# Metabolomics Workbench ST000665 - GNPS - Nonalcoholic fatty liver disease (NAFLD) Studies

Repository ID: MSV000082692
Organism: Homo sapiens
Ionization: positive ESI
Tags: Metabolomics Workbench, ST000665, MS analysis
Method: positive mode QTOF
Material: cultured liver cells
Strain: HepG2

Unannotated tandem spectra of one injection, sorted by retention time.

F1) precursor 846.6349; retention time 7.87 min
184.073:15 661.611:2 684.651:2 788.617:100

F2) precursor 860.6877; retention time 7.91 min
184.074:11 663.627:1 675.632:6 681.674:1 802.633:100 843.712:2 860.686:15

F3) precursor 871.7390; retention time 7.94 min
184.073:17 766.660:2 784.661:1 811.662:2 813.684:100 871.735:12

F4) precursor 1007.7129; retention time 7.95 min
184.074:13 648.632:1 723.582:1 813.683:100 972.735:2 990.746:2 1007.709:21

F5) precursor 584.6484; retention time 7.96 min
285.242:19 298.306:5 311.259:33 313.276:53 339.286:19 339.303:9 549.488:100 566.566:8 566.590:7 567.502:9

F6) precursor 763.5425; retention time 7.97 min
116.970:3 184.073:100 185.075:17 186.078:5 195.036:52 622.589:14

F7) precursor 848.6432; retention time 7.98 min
184.074:14 663.616:1 707.595:28 761.600:1 790.628:11 832.683:1 845.878:1 848.648:100

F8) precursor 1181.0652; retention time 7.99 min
313.274:47 339.290:30 341.305:2 551.503:45 569.512:7 577.518:64 586.540:38 595.530:18 612.555:100 1181.061:21

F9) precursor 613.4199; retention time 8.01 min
265.253:5 312.265:5 313.273:83 314.277:76 339.289:81 340.293:81 577.519:19 578.519:100 580.098:6 596.531:12

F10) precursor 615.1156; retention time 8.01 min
313.275:23 314.279:45 315.282:30 339.291:19 340.294:41 341.298:35 342.303:7 579.526:100 580.530:36 597.535:7

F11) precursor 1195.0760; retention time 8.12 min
313.274:30 327.290:11 339.291:12 565.518:37 577.518:62 583.532:8 595.530:10 600.556:41 612.554:100 1195.072:29

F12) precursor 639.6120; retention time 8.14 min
265.254:8 266.257:6 313.275:6 314.279:6 339.289:82 340.293:71 603.536:9 604.535:100 606.150:7 622.547:17

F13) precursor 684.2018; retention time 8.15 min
207.036:3 221.085:5 267.001:2 281.051:5 341.020:23 355.070:14 400.988:3 429.089:31 489.053:2 684.204:100

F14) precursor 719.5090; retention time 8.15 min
184.073:3 321.210:33 339.219:4 347.230:2 377.241:4 578.524:6 602.586:7 604.537:3 659.497:33 719.517:100

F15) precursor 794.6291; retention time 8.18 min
184.074:14 361.274:8 375.289:1 434.336:5 484.280:1 653.552:10 735.509:1 736.583:1 759.523:1 794.627:100

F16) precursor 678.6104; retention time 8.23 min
313.276:12 314.278:13 339.287:13 340.295:19 353.304:13 354.310:25 355.314:18 379.313:11 643.555:100 661.569:74

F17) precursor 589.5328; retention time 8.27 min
58.903:1 59.063:47 161.131:1 298.349:2 298.359:1 369.370:1 370.352:2 370.368:1 550.631:34 589.526:100

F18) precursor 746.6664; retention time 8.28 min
100.113:36 184.074:38 347.226:3 348.228:3 552.607:17 605.549:59 629.608:7 647.615:2 686.514:12 746.663:100

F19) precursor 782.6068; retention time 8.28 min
184.073:4 271.242:2 335.330:1 363.290:28 420.325:20 486.299:2 599.498:3 641.586:12 723.497:3 782.597:100

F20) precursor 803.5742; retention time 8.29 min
116.969:4 125.000:2 184.074:100 185.077:20 186.078:5 195.037:72 641.659:2 662.613:8 785.688:3 803.571:10

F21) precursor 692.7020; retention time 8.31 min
59.063:9 309.327:11 310.312:19 327.338:16 339.291:8 340.293:13 392.325:10 593.600:100 657.574:29 675.586:25

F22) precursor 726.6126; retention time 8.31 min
381.352:4 391.327:6 403.321:4 453.362:37 551.508:21 593.594:7 644.555:5 691.567:8 709.575:12 726.617:100

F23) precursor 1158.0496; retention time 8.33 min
419.354:41 475.416:68 476.419:48 510.531:45 548.506:85 549.511:63 591.532:75 592.543:71 626.573:82 627.575:100

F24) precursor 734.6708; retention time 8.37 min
88.077:4 100.113:27 184.073:100 185.077:4 593.588:18 616.603:4 617.610:18 635.617:6 674.505:6 717.595:3

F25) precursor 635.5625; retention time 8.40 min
250.254:6 251.257:4 262.254:22 263.258:18 280.264:3 281.269:3 587.601:3 599.595:13 616.603:2 617.608:100

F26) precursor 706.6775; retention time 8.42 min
59.063:94 60.066:4 184.074:67 591.539:8 607.621:4 629.532:4 643.620:5 647.553:3 689.599:4 706.683:100

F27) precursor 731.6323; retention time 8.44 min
59.063:17 184.074:12 379.312:1 590.564:1 590.619:2 635.495:1 646.559:1 695.539:5 729.329:1 731.625:100

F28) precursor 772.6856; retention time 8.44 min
100.113:31 184.074:68 313.273:5 373.234:5 430.285:5 629.542:5 631.560:95 668.535:5 712.525:7 772.682:100

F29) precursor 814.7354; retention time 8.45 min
184.074:51 264.270:12 265.274:12 616.633:11 632.635:6 633.639:11 634.643:40 652.654:14 673.618:15 796.695:100

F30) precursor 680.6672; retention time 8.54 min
59.063:20 342.311:8 381.301:54 409.332:12 575.503:9 603.535:16 645.574:26 663.453:7 663.582:14 680.662:100

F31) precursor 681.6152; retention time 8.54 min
59.063:41 381.300:17 382.305:20 410.338:5 576.504:5 604.542:9 646.574:6 663.643:6 664.463:8 681.606:100

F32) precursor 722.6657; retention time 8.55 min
83.087:3 100.113:40 264.270:3 321.213:5 322.215:3 604.601:7 605.608:30 623.615:9 662.509:17 722.662:100

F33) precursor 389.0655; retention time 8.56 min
116.969:30 134.980:5 152.989:2 195.037:100 329.011:1 371.056:19 389.066:6

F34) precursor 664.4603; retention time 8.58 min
205.195:4 271.243:10 289.253:18 339.289:5 341.307:100 363.290:22 365.312:4 629.553:41 646.645:11 647.564:19

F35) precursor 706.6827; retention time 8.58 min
59.063:19 184.075:6 264.266:2 340.297:2 406.340:2 407.341:1 630.619:5 671.591:9 689.599:9 706.683:100

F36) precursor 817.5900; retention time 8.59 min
116.969:2 125.000:2 184.074:100 185.077:16 186.078:5 195.037:42 676.634:12 799.696:3 815.080:3 817.595:6

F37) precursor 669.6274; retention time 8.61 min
340.295:17 341.297:18 342.302:11 367.320:7 368.325:17 369.329:18 370.332:10 633.573:6 634.577:100 652.592:9

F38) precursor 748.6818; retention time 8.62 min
100.113:32 184.074:20 262.254:7 263.258:3 613.612:4 630.622:8 631.625:45 649.631:13 688.528:9 748.682:100

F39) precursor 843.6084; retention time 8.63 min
116.968:6 184.074:37 185.078:3 195.037:100 196.040:6 631.623:2 702.650:7 785.593:2 808.704:1 826.702:1

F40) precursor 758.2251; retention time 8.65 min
147.065:2 184.073:11 221.085:3 281.052:15 341.018:8 355.072:6 415.035:5 429.092:9 503.108:14 758.223:100

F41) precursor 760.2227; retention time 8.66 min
184.074:100 281.053:7 282.053:3 283.050:5 343.017:3 417.037:3 429.087:3 431.091:4 505.109:8 760.221:92

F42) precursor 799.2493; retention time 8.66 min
184.074:15 217.019:56 393.038:3 411.047:100 525.410:3 587.058:4 605.082:32 658.585:3 760.572:3 799.251:23

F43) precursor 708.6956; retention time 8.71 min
59.063:14 184.074:1 279.289:2 369.349:1 621.634:7 632.618:2 645.643:13 650.651:3 663.648:5 708.691:100

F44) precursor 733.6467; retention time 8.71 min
59.063:27 125.002:2 184.074:47 185.076:10 592.545:3 634.659:2 698.581:2 698.609:3 731.286:3 733.642:100

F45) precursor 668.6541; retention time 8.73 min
282.279:7 300.291:6 339.291:7 341.302:9 342.309:6 369.331:9 632.628:17 633.576:41 650.643:76 668.654:100

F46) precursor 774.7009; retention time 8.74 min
100.113:25 184.073:100 633.581:19 657.641:4 658.623:4 714.547:8 757.653:3 774.693:97

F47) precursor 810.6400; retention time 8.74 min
184.073:56 363.290:100 448.355:80 486.300:10 521.457:30 547.473:10 549.489:14 627.526:16 669.617:46 751.522:32

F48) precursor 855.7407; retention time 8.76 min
184.073:31 217.019:2 660.615:2 661.559:3 661.623:6 693.695:5 713.650:6 714.647:100 795.539:3 837.728:2

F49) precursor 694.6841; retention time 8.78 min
59.063:26 341.303:9 342.310:11 392.327:8 395.318:35 579.535:18 603.533:16 659.590:41 677.596:21 694.676:100

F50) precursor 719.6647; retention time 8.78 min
339.291:36 340.294:32 346.320:6 367.323:8 368.324:9 392.325:7 419.353:26 420.357:37 684.602:100 702.612:83

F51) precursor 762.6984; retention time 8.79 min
100.113:18 184.073:100 185.076:16 186.078:6 577.523:7 621.618:46 644.633:7 645.639:41 663.651:12 762.689:75

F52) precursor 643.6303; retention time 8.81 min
313.274:6 314.279:5 328.291:4 341.305:28 342.310:31 356.326:5 369.338:6 370.341:7 608.571:100 626.581:6

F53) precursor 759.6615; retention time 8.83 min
59.063:16 184.073:36 185.076:5 195.038:4 237.085:7 238.087:2 523.602:3 618.547:3 674.588:2 759.658:100

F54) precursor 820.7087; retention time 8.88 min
184.074:13 195.036:100 196.040:17 493.387:16 521.420:62 535.459:8 547.457:18 549.452:26 603.532:24 762.592:23

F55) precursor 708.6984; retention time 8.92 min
59.063:33 264.269:3 409.331:27 437.362:7 575.506:6 603.537:13 632.635:9 673.610:4 691.603:3 708.696:100

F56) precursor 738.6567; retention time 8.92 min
88.076:11 264.268:20 265.274:11 615.625:8 632.637:15 633.639:98 639.649:6 650.642:5 651.645:33 738.651:100

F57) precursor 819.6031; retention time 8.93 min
184.073:83 185.076:17 186.077:9 195.036:90 547.475:8 633.626:10 678.657:39 759.602:10 761.591:100 801.747:13

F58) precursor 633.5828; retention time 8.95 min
252.269:12 253.273:8 264.269:100 265.273:78 282.279:19 283.283:15 369.393:4 603.627:12 615.628:41 631.603:5

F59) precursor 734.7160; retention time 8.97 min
59.062:12 184.074:85 547.475:4 635.653:7 658.657:3 674.627:3 699.597:3 699.623:3 717.627:10 734.716:100

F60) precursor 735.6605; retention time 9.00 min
59.063:24 184.073:18 185.075:3 602.513:2 636.650:2 699.585:5 700.606:3 718.609:3 733.238:2 735.660:100

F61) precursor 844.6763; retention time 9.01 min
116.969:4 134.978:1 184.074:14 185.078:1 195.037:69 632.632:4 650.643:1 703.660:3 786.600:2 844.685:100

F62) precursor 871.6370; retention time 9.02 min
116.968:5 184.074:29 185.077:4 195.036:100 196.039:2 730.670:1 812.627:1 813.644:2

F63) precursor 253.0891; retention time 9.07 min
59.063:39 88.937:2 114.952:3 116.969:71 134.979:6 152.988:3 193.004:1 195.037:100 253.092:9

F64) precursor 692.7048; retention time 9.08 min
59.063:13 278.283:2 339.294:3 393.333:3 577.521:17 634.649:5 657.586:6 674.672:22 675.595:4 692.700:100

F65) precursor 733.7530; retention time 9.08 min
184.074:58 185.078:9 266.285:9 410.366:5 580.524:5 616.639:20 634.652:100 698.613:8 716.625:16 733.761:11

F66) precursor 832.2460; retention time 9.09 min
184.073:20 221.086:4 281.054:9 341.016:4 355.071:26 429.089:6 689.651:4 690.651:17 691.658:13 832.243:100

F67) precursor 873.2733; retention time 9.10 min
59.062:5 184.073:100 185.077:6 195.038:30 547.471:11 575.505:21 577.487:5 815.618:7 869.930:5 873.276:25

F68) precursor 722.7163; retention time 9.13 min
59.062:12 135.117:5 177.164:5 245.191:9 405.350:5 423.359:100 603.536:19 646.649:5 687.619:28 705.620:15

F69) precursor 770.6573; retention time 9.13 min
184.073:4 341.306:9 423.383:2 449.400:4 629.552:100 688.598:3 688.643:2 735.622:2 753.646:4 770.664:19

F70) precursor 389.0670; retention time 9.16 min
116.968:32 134.979:4 152.989:2 195.036:100 329.008:1 371.055:18 389.065:5

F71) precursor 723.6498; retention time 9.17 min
59.062:29 423.354:54 424.356:100 523.531:19 604.535:28 647.651:8 688.619:13 705.689:8 706.615:9 723.641:97

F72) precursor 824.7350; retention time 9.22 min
184.073:38 523.475:15 533.458:14 537.488:21 549.486:29 551.502:100 563.504:42 565.485:14 577.520:43 579.496:21

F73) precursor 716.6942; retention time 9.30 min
59.063:34 184.074:1 522.594:1 575.507:3 601.514:2 634.583:1 698.682:1 699.618:1 699.645:1 716.693:100

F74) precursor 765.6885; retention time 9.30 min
59.062:10 642.640:3 660.670:20 666.680:4 678.675:7 680.622:43 683.629:6 703.609:4 748.725:5 765.682:100

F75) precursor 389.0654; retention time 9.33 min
116.969:29 134.979:5 152.990:2 195.037:100 329.008:1 371.057:17 389.066:6

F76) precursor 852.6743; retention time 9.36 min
195.036:22 535.474:59 549.488:18 561.489:36 563.504:70 565.516:17 577.520:100 579.496:16 817.726:30 835.737:24

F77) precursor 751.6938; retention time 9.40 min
340.294:17 451.390:43 452.387:52 479.410:39 480.413:62 508.444:24 548.477:27 576.506:23 716.655:100 734.663:27

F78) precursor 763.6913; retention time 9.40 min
59.063:43 184.074:58 464.384:52 491.410:56 492.413:100 494.430:35 509.514:46 520.444:47 548.475:44 576.507:82

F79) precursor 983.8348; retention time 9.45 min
184.074:3 195.037:3 549.491:3 575.506:3 577.521:4 788.623:3 789.622:24 898.756:10 948.774:1 983.829:100

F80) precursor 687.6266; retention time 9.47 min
319.228:6 369.351:9 370.354:6 371.357:4 387.363:5 388.364:8 652.629:14 669.640:4 670.617:4 687.627:100

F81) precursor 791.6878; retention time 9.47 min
59.062:6 184.073:7 522.525:31 540.532:7 606.553:10 650.523:5 674.679:10 756.734:11 774.736:78 791.691:100

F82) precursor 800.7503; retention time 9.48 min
184.074:16 262.253:13 264.270:11 500.484:11 502.498:7 522.525:6 606.654:15 782.738:100 783.676:4 800.740:53

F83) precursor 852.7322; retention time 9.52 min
537.487:8 551.502:32 553.449:14 563.502:33 565.494:32 577.520:82 579.501:100 591.532:21 593.517:9 835.725:15

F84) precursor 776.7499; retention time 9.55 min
284.295:5 477.393:4 494.493:12 504.513:5 505.426:5 520.512:5 522.525:48 540.535:17 758.739:24 776.745:100

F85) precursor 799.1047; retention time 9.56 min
217.018:61 393.039:3 411.048:100 544.504:1 587.068:3 605.076:29 781.102:1 799.108:12

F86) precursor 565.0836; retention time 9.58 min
116.969:4 195.036:27 268.950:3 295.002:1 310.997:5 329.007:14 353.043:3 371.056:100 565.082:8

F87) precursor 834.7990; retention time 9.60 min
521.458:10 534.489:53 535.492:100 547.473:6 549.488:43 575.504:23 577.520:11 603.537:10 817.746:92 834.795:57

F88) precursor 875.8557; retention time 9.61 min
195.037:41 522.523:27 565.489:19 575.504:15 577.514:27 591.492:18 603.537:18 758.738:69 776.747:100 858.733:22

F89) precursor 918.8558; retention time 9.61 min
575.504:10 601.519:21 603.534:73 605.541:9 618.518:13 619.529:100 629.552:16 631.564:10 883.774:34 901.780:17

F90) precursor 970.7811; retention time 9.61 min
184.074:28 195.036:87 575.499:12 601.522:13 603.536:25 619.535:17 629.548:9 631.552:9 653.551:21 935.801:100

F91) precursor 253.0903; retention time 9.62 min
59.063:46 88.937:3 114.953:3 116.969:81 134.978:7 150.959:1 152.989:3 193.001:2 195.037:100 253.092:9

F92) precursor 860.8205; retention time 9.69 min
184.072:8 547.472:24 549.485:45 561.450:8 561.502:9 563.519:8 575.503:100 577.517:38 603.535:59 843.724:41

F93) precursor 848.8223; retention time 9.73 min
535.474:37 549.493:79 561.487:24 563.504:100 575.505:24 577.521:29 589.521:37 591.539:22 603.536:59 831.765:52

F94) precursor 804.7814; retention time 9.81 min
504.517:16 505.429:14 507.444:14 522.526:95 533.459:34 540.537:56 547.475:16 561.491:14 786.773:62 804.772:100

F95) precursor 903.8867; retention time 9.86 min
504.518:2 522.523:28 540.535:12 604.540:4 605.550:2 786.769:19 797.665:4 804.780:100 821.658:8 903.880:67

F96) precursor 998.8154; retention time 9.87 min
116.968:2 184.075:2 195.036:37 603.541:2 605.558:1 681.581:3 804.774:3 923.751:4 963.843:13 998.811:100

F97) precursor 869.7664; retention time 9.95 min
546.461:25 547.473:61 548.476:100 572.479:27 574.490:29 597.488:31 598.493:65 600.508:40 602.520:31 852.718:75

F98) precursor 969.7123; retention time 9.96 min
116.968:6 195.036:100 621.491:6 622.489:9 623.504:18 624.507:35 648.506:3 698.528:4 952.751:10 952.809:10

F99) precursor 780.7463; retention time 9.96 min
481.427:76 495.442:30 507.442:81 509.457:100 521.458:82 535.473:96 537.489:17 549.489:72 563.505:55 577.521:35

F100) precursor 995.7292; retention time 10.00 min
116.969:6 195.037:100 311.237:1 339.291:2 622.492:2 649.520:24 650.523:44 695.516:1 696.509:7 978.764:10

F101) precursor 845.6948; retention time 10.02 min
545.458:26 546.461:46 547.472:51 548.475:84 573.488:61 574.490:100 575.504:30 576.506:58 602.523:25 828.715:32

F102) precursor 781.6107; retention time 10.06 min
482.431:41 507.441:50 508.444:100 509.458:49 510.459:99 522.460:65 535.475:41 536.476:91 538.493:50 781.608:83

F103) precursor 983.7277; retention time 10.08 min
116.969:7 184.075:3 195.036:100 637.515:13 638.526:25 696.508:5 789.622:23 825.691:6 901.710:9 925.724:16

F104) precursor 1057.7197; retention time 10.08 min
116.969:4 195.037:100 253.090:3 254.100:2 574.500:1 849.705:2 863.711:19 899.716:6 940.860:1 1057.715:75

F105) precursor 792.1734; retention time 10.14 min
184.073:41 493.425:27 495.430:53 519.440:31 521.448:75 523.473:98 547.472:53 551.501:63 733.554:32 774.784:100

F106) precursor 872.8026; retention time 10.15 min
548.476:32 549.482:40 573.487:100 575.502:59 577.514:24 601.517:78 602.523:29 603.532:88 605.542:24 855.739:49

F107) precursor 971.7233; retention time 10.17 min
116.969:6 195.036:100 623.504:9 624.509:16 625.518:20 626.523:38 649.519:9 650.519:13 954.764:14 971.712:27

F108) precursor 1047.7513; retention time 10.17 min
116.969:5 195.036:100 217.018:4 701.570:2 702.551:4 724.571:3 851.687:4 852.711:22 853.716:83 1047.756:91

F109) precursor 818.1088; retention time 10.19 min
184.072:26 252.278:17 508.582:24 518.531:100 519.439:17 545.460:31 547.474:55 549.485:94 551.505:33 800.789:47

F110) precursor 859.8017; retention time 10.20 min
536.477:49 549.488:33 550.492:57 560.476:58 574.491:42 588.508:45 589.520:46 590.523:100 604.537:38 842.732:37

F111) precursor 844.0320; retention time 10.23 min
184.073:32 509.459:49 523.467:53 537.469:18 544.547:100 545.459:30 551.502:23 575.504:29 826.795:62 827.727:39

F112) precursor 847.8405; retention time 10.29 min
547.472:56 548.475:80 549.487:36 550.491:59 573.488:35 574.491:62 575.503:59 576.505:94 577.518:67 578.521:100

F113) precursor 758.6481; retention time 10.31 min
147.117:3 161.132:2 175.149:2 184.073:29 369.352:100 373.273:8 522.598:9 534.584:3 741.619:20 758.642:14

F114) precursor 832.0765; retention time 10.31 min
184.075:40 524.452:25 532.546:100 547.487:24 549.498:38 550.562:36 575.503:41 577.520:32 579.544:41 814.799:97

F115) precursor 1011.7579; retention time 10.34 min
116.967:4 195.036:90 665.546:4 823.768:3 853.726:11 912.867:5 929.763:3 953.774:8 994.809:3 1011.750:100

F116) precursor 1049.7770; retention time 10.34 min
116.968:5 195.037:100 854.730:4 855.737:10 1049.774:78

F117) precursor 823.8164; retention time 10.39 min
522.458:6 523.473:41 524.475:65 549.487:69 550.490:100 551.503:36 552.506:64 577.519:34 578.522:68 806.729:4

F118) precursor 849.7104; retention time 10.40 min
549.485:83 550.489:100 552.509:9 575.502:58 576.505:77 577.517:65 578.520:82 603.534:31 604.537:55 832.746:17
